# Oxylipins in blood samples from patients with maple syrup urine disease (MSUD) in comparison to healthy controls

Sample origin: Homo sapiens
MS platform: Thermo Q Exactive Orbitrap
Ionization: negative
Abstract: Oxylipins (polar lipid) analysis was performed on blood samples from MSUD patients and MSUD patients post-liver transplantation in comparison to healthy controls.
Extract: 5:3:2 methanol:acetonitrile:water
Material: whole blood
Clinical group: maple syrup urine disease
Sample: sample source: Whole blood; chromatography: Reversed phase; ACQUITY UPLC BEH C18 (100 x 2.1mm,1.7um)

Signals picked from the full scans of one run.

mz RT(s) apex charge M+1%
620.328 326 2.0e5 1 31
678.363 326 2.0e5 1 33
351.221 326 1.8e5 1 23
283.264 326 1.8e5 1 19
640.292 326 1.2e5 - -
769.376 326 1.1e5 1 45
142.091 326 9.5e4 - -
285.244 326 8.1e4 - -
626.383 326 7.7e4 1 37
756.446 326 6.7e4 1 57
585.351 326 6.1e4 - -
574.316 326 5.7e4 - -
704.337 326 2.0e5 1 36
656.394 326 1.8e5 1 38
682.339 326 9.7e4 1 50
676.347 326 8.2e4 - -
678.435 327 1.4e5 1 39
736.425 327 8.7e4 1 46
511.400 327 8.3e4 1 32
353.216 327 7.6e4 - -
718.430 327 6.0e4 1 47
722.389 328 3.3e5 1 41
433.332 328 9.6e4 1 33
702.363 328 9.0e4 1 32
395.220 328 1.4e5 1 22
706.394 328 1.4e5 1 36
299.259 328 1.4e5 - -
726.458 328 7.8e4 1 42
758.461 328 5.4e4 - -
774.420 328 5.4e4 - -
594.378 329 4.1e5 1 35
716.379 329 3.4e5 1 42
450.299 329 3.2e5 1 22
622.373 329 1.9e5 1 37
704.378 329 1.2e5 1 42
546.282 329 1.2e5 - -
473.201 329 9.7e4 2 45
708.373 329 7.9e4 1 36
435.274 329 7.0e4 - -
556.341 329 6.9e4 - -
463.343 329 6.1e4 - -
720.374 329 1.5e5 1 34
710.460 329 9.3e4 1 42
517.390 329 7.5e4 - -
634.373 329 3.7e5 1 35
660.314 329 1.9e5 1 30
744.446 329 8.8e4 - -
485.385 329 6.9e4 - -
451.206 329 5.8e4 - -
692.451 330 4.7e5 1 39
361.260 330 2.6e5 1 22
652.347 330 2.6e5 1 32
549.320 330 1.8e5 1 31
690.363 330 1.2e5 1 42
682.411 330 9.9e4 1 38
618.378 330 7.5e4 1 38
646.298 330 6.2e4 - -
299.223 330 5.9e4 - -
321.211 331 3.8e5 1 17
696.373 331 3.6e5 1 33
750.437 331 1.2e5 1 47
599.320 331 3.9e5 - -
694.430 331 2.4e5 1 37
708.410 331 1.9e5 1 41
616.285 331 9.8e4 1 30
200.858 331 7.3e4 - -
503.758 331 6.9e4 - -
576.331 331 5.9e4 - -
713.352 331 6.0e5 1 37
610.336 331 2.5e5 1 33
395.247 331 1.4e5 1 25
295.228 331 1.3e5 1 18
590.292 331 9.6e4 2 60
694.394 331 9.2e4 1 38
696.409 331 8.3e4 - -
457.317 331 8.0e4 - -
588.367 331 6.6e4 1 34
529.375 331 6.0e4 - -
764.435 331 5.8e4 - -
785.410 332 1.1e5 1 65
596.321 332 8.2e4 - -
738.420 333 3.9e5 1 43
736.404 333 2.2e5 1 41
393.241 333 2.4e5 1 26
688.345 333 1.0e5 1 41
178.858 333 8.5e4 - -
628.399 333 7.2e4 1 50
506.325 334 4.7e5 1 33
638.367 334 4.1e5 1 36
377.273 334 3.1e5 - -
412.286 334 1.9e5 1 37
734.389 334 1.6e5 1 36
180.859 334 1.3e5 - -
662.404 334 1.1e5 1 32
489.277 334 1.0e5 - -
439.273 334 8.9e4 - -
177.859 334 8.6e4 - -
439.208 334 8.3e4 - -
656.340 334 8.1e4 - -
644.393 334 7.5e4 1 38
